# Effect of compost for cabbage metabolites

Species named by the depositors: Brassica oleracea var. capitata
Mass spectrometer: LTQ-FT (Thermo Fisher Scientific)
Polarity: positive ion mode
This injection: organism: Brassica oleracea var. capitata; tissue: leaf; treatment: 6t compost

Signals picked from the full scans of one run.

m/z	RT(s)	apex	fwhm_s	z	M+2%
235.180	19	2.5e5	25	1	-
376.038	19	1.1e5	13	-	-
309.004	19	8.0e4	12	-	-
308.004	19	6.2e4	16	1	-
540.613	19	5.5e4	15	-	-
378.035	31	8.9e4	21	-	-
309.004	31	8.3e4	22	-	-
540.612	31	4.7e4	8	-	-
235.180	39	1.9e5	13	-	-
376.038	45	9.7e4	31	1	-
265.954	45	5.6e4	22	-	-
609.269	55	6.2e4	27	-	-
810.416	70	9.7e5	7	2	-
308.001	70	7.6e5	12	1	1
311.995	70	1.9e5	9	1	8
376.038	70	1.3e5	18	1	83
540.612	70	9.6e4	7	3	-
311.001	70	9.4e4	10	1	31
265.954	70	7.8e4	7	-	-
818.414	70	7.4e4	7	2	-
267.951	70	6.7e4	7	-	-
236.184	70	6.6e4	30	-	-
304.642	70	6.1e4	10	-	-
609.238	70	5.4e4	7	1	-
810.416	87	5.7e5	8	-	-
235.180	87	2.4e5	6	-	-
309.004	87	8.7e4	8	-	-
311.001	87	7.9e4	6	-	-
811.921	87	7.6e4	8	-	-
540.612	87	4.7e4	6	3	-
378.035	88	8.2e4	18	1	35
267.951	88	5.4e4	8	-	-
810.917	97	6.4e5	7	1	-
811.419	97	2.9e5	7	-	-
235.180	97	2.6e5	12	-	-
810.399	97	1.6e5	7	2	-
810.373	97	1.5e5	7	2	-
307.998	97	1.1e5	7	-	-
609.269	97	1.1e5	18	-	-
309.004	97	8.8e4	5	1	-
307.994	97	8.8e4	7	1	-
378.035	97	8.1e4	14	-	-
265.954	97	7.7e4	9	-	-
818.413	97	7.4e4	7	2	-
235.179	97	6.0e4	10	1	-
309.004	105	4.8e4	12	-	-
810.418	116	9.0e5	8	2	-
308.001	116	8.3e5	8	1	8
235.181	116	3.5e5	6	1	-
609.271	116	3.2e5	9	-	-
378.036	116	1.2e5	8	1	27
376.038	116	1.2e5	29	-	-
307.998	116	1.0e5	10	-	-
311.001	116	1.0e5	26	-	-
267.951	116	7.5e4	26	-	-
265.954	116	7.4e4	8	-	-
540.614	116	7.1e4	6	-	-
818.416	116	6.4e4	10	-	-
609.239	116	5.2e4	6	-	-
311.995	119	1.1e5	19	-	-
308.001	128	7.8e5	17	1	1
235.180	128	3.0e5	9	1	-
311.995	128	1.9e5	8	-	-
811.922	128	1.2e5	15	-	-
378.035	128	9.8e4	17	-	-
540.613	128	9.5e4	6	3	-
265.954	128	7.7e4	15	1	-
818.917	128	7.0e4	14	-	-
1101.671	128	6.5e4	14	-	-
304.641	128	6.2e4	15	-	-
810.939	128	6.2e4	15	1	-
311.995	134	1.5e5	23	1	-
235.180	137	2.5e5	11	-	-
308.002	145	3.7e5	11	-	-
311.001	146	5.2e4	10	-	-
235.180	154	3.1e5	12	1	-
609.270	154	1.7e5	13	1	6
609.281	155	2.1e6	9	1	6
308.001	155	7.5e5	9	1	90
311.995	155	2.1e5	6	1	8
376.038	155	1.4e5	8	1	89
540.613	155	1.1e5	5	3	-
267.951	155	8.0e4	8	-	-
625.277	155	6.0e4	9	1	-
810.417	157	1.1e6	8	2	-
1101.700	157	3.0e5	9	1	21
810.399	157	1.5e5	9	2	-
810.375	157	1.4e5	9	2	-
307.998	157	1.0e5	11	1	79
818.415	157	8.7e4	8	2	-
265.954	157	8.5e4	9	-	-
304.641	157	7.6e4	8	-	-
1360.760	157	5.3e4	9	2	-
1118.724	157	4.8e4	12	-	-
609.271	172	2.3e5	15	-	-
311.995	172	1.7e5	12	-	-
309.005	172	7.2e4	8	-	-
310.002	172	4.9e4	6	-	-
267.951	178	5.5e4	6	-	-
818.917	178	5.0e4	12	-	-
811.402	178	5.0e4	13	1	-
235.180	185	2.6e5	11	1	-
810.900	185	1.3e5	6	-	-
311.001	185	8.6e4	10	-	-
267.951	185	4.8e4	8	-	-
311.995	202	1.3e5	7	1	-
311.001	202	7.8e4	9	-	-
235.180	209	2.9e5	19	1	-
376.038	209	1.2e5	25	1	89
810.416	212	7.9e5	21	2	-
308.000	212	7.4e5	24	1	81
610.284	212	5.2e5	21	-	-
609.257	212	1.8e5	18	1	5
311.995	212	1.8e5	12	1	8
810.373	212	1.4e5	16	2	-
810.399	212	1.2e5	16	2	-
311.001	212	1.1e5	12	-	-
307.998	212	1.0e5	19	-	-
609.269	212	8.5e4	25	1	11
818.414	212	7.4e4	19	2	-
265.954	212	7.2e4	21	-	-
609.302	212	6.5e4	19	1	10
267.951	212	6.4e4	24	-	-
304.641	212	5.8e4	19	-	-
540.612	214	8.9e4	8	3	-
625.276	214	5.3e4	21	1	-
235.180	223	1.2e5	11	-	-
376.038	231	5.8e4	13	-	-
235.180	241	1.3e5	8	-	-
235.180	248	1.7e5	8	-	-
235.180	259	1.6e5	22	1	-
308.001	268	2.0e5	11	1	-
810.416	275	5.7e5	8	2	-
311.995	275	1.3e5	6	1	8
810.399	275	9.4e4	6	2	-
308.001	277	5.5e5	8	1	79
810.374	277	1.0e5	6	2	-
376.038	277	9.2e4	8	1	91
307.998	277	7.8e4	11	-	-
609.268	277	6.0e4	21	-	-
818.415	277	5.4e4	6	2	-
236.184	277	5.1e4	19	-	-
235.179	277	4.9e4	5	-	-
265.954	277	4.8e4	8	-	-
378.035	290	5.5e4	9	-	-
308.002	293	1.6e5	10	1	2
235.180	295	1.4e5	8	-	-
308.001	301	2.3e5	11	-	-
378.035	301	5.2e4	11	-	-
378.035	312	6.1e4	17	-	-
235.180	322	1.9e5	20	-	-
810.900	322	9.2e4	9	-	-
309.004	322	5.8e4	13	-	-
311.001	322	5.4e4	19	-	-
376.038	325	5.5e4	9	-	-
378.035	325	4.8e4	9	-	-
311.995	340	1.4e5	7	1	10
609.281	342	1.5e6	12	1	6
308.001	342	6.2e5	9	1	79
810.417	342	6.0e5	9	2	-
235.180	342	2.8e5	9	1	-
1101.699	342	2.3e5	12	1	22
810.399	342	1.2e5	11	-	-
810.375	342	1.2e5	9	2	-
376.038	342	1.0e5	18	1	91
307.998	342	8.8e4	22	1	73
311.001	342	8.3e4	12	-	-
304.641	342	5.8e4	9	-	-
265.954	342	5.4e4	9	-	-
818.414	342	5.4e4	9	2	-
540.613	342	4.9e4	9	3	-
267.951	343	5.9e4	20	-	-
810.901	346	1.2e5	11	2	-
378.035	346	7.6e4	12	-	-
267.951	346	5.2e4	12	-	-
235.179	346	5.2e4	14	-	-
810.416	367	5.6e5	6	2	-
309.997	367	4.0e5	6	1	30
235.180	367	2.3e5	9	1	-
810.400	367	1.2e5	8	2	-
810.874	367	8.0e4	6	-	-
309.004	367	7.0e4	6	-	-
307.994	367	4.8e4	6	-	-
609.296	368	2.0e6	6	-	-
378.042	368	8.1e5	10	-	-
381.079	372	1.5e5	5	-	-
378.034	372	1.3e5	10	-	-
162.557	376	6.4e4	10	-	-
203.150	376	5.9e4	8	-	-
427.095	377	7.1e4	6	-	-
381.079	383	3.4e5	23	1	7
494.153	383	1.7e5	20	-	-
276.117	383	9.4e4	9	-	-
361.152	383	7.3e4	9	-	-
446.186	383	5.3e4	7	-	-
276.119	385	3.9e5	9	-	-
618.235	385	3.4e5	7	1	-
723.195	385	1.9e5	19	1	-
1065.310	385	6.3e4	15	-	-
276.114	385	5.2e4	9	-	-
